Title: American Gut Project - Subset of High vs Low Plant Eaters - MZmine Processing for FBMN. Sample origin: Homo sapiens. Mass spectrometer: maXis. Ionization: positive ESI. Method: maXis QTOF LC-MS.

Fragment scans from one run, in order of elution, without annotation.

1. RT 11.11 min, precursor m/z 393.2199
STRONG, 10-100%: [347.189 329.184 325.157 365.197 179.049 327.161 370.202 336.855 348.189 132.972 307.136 336.180 368.156 371.191]

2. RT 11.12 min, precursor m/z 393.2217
STRONG, 10-100%: [347.190 329.173 370.204 348.190 149.021 127.989 365.203 363.199 327.172 325.151 361.317 388.886 341.356 351.868]

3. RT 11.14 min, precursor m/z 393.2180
STRONG, 10-100%: [347.186 365.199 348.192 371.186 329.172 210.923 327.157 391.200 332.336 352.828 254.885 334.322 160.993 124.971]

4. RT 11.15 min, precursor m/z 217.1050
WEAK, 0-10%: [120.910 85.101 97.101 165.044 131.970 175.962 129.968 154.989 194.962]
STRONG, 10-100%: [217.107 158.939]

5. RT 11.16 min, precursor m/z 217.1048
WEAK, 0-10%: [171.031 212.956 181.099 193.988 132.996 157.008]
STRONG, 10-100%: [217.104 154.992 153.940 132.979 175.977 99.043 150.981 175.940]

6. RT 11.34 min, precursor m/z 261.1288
WEAK, 0-10%: [214.929 85.103 214.986 144.947 166.976 230.047 113.060 219.963 200.913 205.040 167.986]
STRONG, 10-100%: [261.129 237.949 213.979]

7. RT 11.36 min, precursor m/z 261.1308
WEAK, 0-10%: [254.899 237.014 259.109 183.093 164.990 199.175 201.890 237.941 178.979 219.013 229.148 244.122]
STRONG, 10-100%: [261.131 162.926]

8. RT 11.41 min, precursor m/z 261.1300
WEAK, 0-10%: [226.890 214.929 150.985 213.812]
STRONG, 10-100%: [261.129 200.207 164.906 211.001 223.032 196.954 225.147 227.040 259.237]

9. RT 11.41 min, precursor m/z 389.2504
WEAK, 0-10%: [149.134 214.062 226.032 132.957 211.202]
STRONG, 10-100%: [389.252 387.235 204.091 129.052 283.129 221.037 355.951 311.179 356.034]

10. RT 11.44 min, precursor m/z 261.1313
WEAK, 0-10%: [259.112 186.946 134.996 185.129 145.049 219.118 97.063 188.141 121.060 236.884]
STRONG, 10-100%: [261.128 214.929]

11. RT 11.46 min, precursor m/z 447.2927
WEAK, 0-10%: [428.314 430.335 391.703 331.214 266.171 409.002 429.330 386.343 131.985 225.017 444.309 123.108]
STRONG, 10-100%: [447.294 445.283]

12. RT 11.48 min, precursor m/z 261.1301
WEAK, 0-10%: [131.046 147.117 214.147 105.033 205.076 220.930 173.984 259.104]
STRONG, 10-100%: [261.130 253.195]

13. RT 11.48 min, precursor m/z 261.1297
WEAK, 0-10%: [116.984 167.985 80.949 142.057 237.945 148.091]
STRONG, 10-100%: [261.132 92.867 114.946]

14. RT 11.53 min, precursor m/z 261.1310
WEAK, 0-10%: [125.101]
STRONG, 10-100%: [261.131 203.178 229.127]

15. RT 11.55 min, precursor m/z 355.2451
WEAK, 0-10%: [308.161 142.087 279.237 317.825 242.080 268.887]
STRONG, 10-100%: [355.243 77.039 151.148 177.166 349.140 81.068 119.085 135.095]

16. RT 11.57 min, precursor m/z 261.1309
WEAK, 0-10%: [259.118 244.165 123.115]
STRONG, 10-100%: [261.130 239.737 175.102 208.107 170.907]

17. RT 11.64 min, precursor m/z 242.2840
WEAK, 0-10%: [225.881 91.051]
STRONG, 10-100%: [242.286 158.167 188.132 120.017]

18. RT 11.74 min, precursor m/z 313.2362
WEAK, 0-10%: [299.054 175.149]
STRONG, 10-100%: [313.236 275.199 294.214 79.052 112.084 209.116 98.984 149.059 223.036 159.086 179.872 277.193]

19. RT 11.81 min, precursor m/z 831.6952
WEAK, 0-10%: [264.268]
STRONG, 10-100%: [283.264 311.295 284.269 312.299]

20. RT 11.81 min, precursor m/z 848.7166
WEAK, 0-10%: [808.005 285.276 832.696 89.059 399.344 283.218]
STRONG, 10-100%: [283.263 311.296 848.721 284.268 312.298]

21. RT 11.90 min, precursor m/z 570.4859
WEAK, 0-10%: [208.206 144.096 177.091 98.095 568.536 553.420 298.295 258.257 527.467 133.100]
STRONG, 10-100%: [570.493 201.126 262.182 568.484]

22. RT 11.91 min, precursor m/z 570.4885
WEAK, 0-10%: [528.481 550.544 213.128 568.532 83.085 208.202 115.085 121.104]
STRONG, 10-100%: [570.483 568.490 265.272 165.091 549.552 498.420]

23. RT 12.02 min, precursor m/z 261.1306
WEAK, 0-10%: [259.116 244.215 156.077]
STRONG, 10-100%: [261.131 143.095]

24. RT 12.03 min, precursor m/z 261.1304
WEAK, 0-10%: [113.962 216.068 91.038 226.882]
STRONG, 10-100%: [261.132 93.072 226.152]

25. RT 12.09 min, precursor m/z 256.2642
WEAK, 0-10%: [214.853 151.105 178.165 195.212 209.077 213.011 228.088 204.946 251.915 235.869 231.893]
STRONG, 10-100%: [256.266]

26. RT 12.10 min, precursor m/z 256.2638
WEAK, 0-10%: [89.061 219.224 159.092 208.917 109.097 129.068]
STRONG, 10-100%: [256.265 88.080 131.085 237.212]

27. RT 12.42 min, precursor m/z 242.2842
STRONG, 10-100%: [242.285 113.965 218.856 90.952 187.059 127.148]

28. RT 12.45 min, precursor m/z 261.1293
WEAK, 0-10%: [236.125 149.988 116.973 205.989 199.170 227.900]
STRONG, 10-100%: [261.132 179.119 241.887 259.119]

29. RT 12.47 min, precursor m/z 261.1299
WEAK, 0-10%: [147.055 199.142 125.029 224.868 199.169 259.240 213.889 228.054 259.112]
STRONG, 10-100%: [261.131 236.888 190.872 254.954 224.950]

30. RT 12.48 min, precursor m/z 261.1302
WEAK, 0-10%: [206.863 254.894 162.983 203.112 231.905 114.103 246.907 151.992 147.066 249.889 198.186]
STRONG, 10-100%: [261.131 200.114 259.115]

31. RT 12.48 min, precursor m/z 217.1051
WEAK, 0-10%: [181.122 169.949]
STRONG, 10-100%: [217.105 210.927 87.044 80.948 184.930]

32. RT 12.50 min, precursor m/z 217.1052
WEAK, 0-10%: [128.040 151.941 128.950]
STRONG, 10-100%: [217.105 120.025 182.914]

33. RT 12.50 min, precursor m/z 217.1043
WEAK, 0-10%: [84.079 193.972 176.075 175.978 199.119 198.186 133.926]
STRONG, 10-100%: [217.103 166.955]

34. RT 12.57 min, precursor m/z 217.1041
WEAK, 0-10%: [130.978 174.953 190.098 151.945 135.928 153.935 197.874 133.931 74.931]
STRONG, 10-100%: [217.103 115.967 169.949]

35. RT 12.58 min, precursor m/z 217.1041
WEAK, 0-10%: [132.881 215.211 194.960]
STRONG, 10-100%: [217.104 151.938 176.117 174.962 92.901 133.929 128.961]

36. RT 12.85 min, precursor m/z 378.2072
STRONG, 10-100%: [355.189 353.175 337.187 291.122 227.197 331.217 164.995 361.281 334.945 335.161 128.962 179.056 222.902 261.024]

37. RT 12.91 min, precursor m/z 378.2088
STRONG, 10-100%: [355.193 335.163 356.191 353.188 336.175 337.185 213.052 157.003 357.771 109.104 333.145 335.207 151.020 300.673]

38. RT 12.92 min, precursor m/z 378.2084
WEAK, 0-10%: [358.201 330.823 332.138 122.989 259.167 375.219 193.067 174.984]
STRONG, 10-100%: [355.196 356.197 335.169 353.196 354.195 336.164]

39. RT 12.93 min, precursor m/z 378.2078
WEAK, 0-10%: [76.952 223.045 216.048 297.920 84.941 163.002]
STRONG, 10-100%: [355.195 335.167 356.199 353.195 336.165 337.184 134.985 138.986]

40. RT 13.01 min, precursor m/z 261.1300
WEAK, 0-10%: [237.905 192.986 219.949 255.966]
STRONG, 10-100%: [261.126 157.099 90.945 142.960 182.915 225.898 236.998 196.924 247.905]
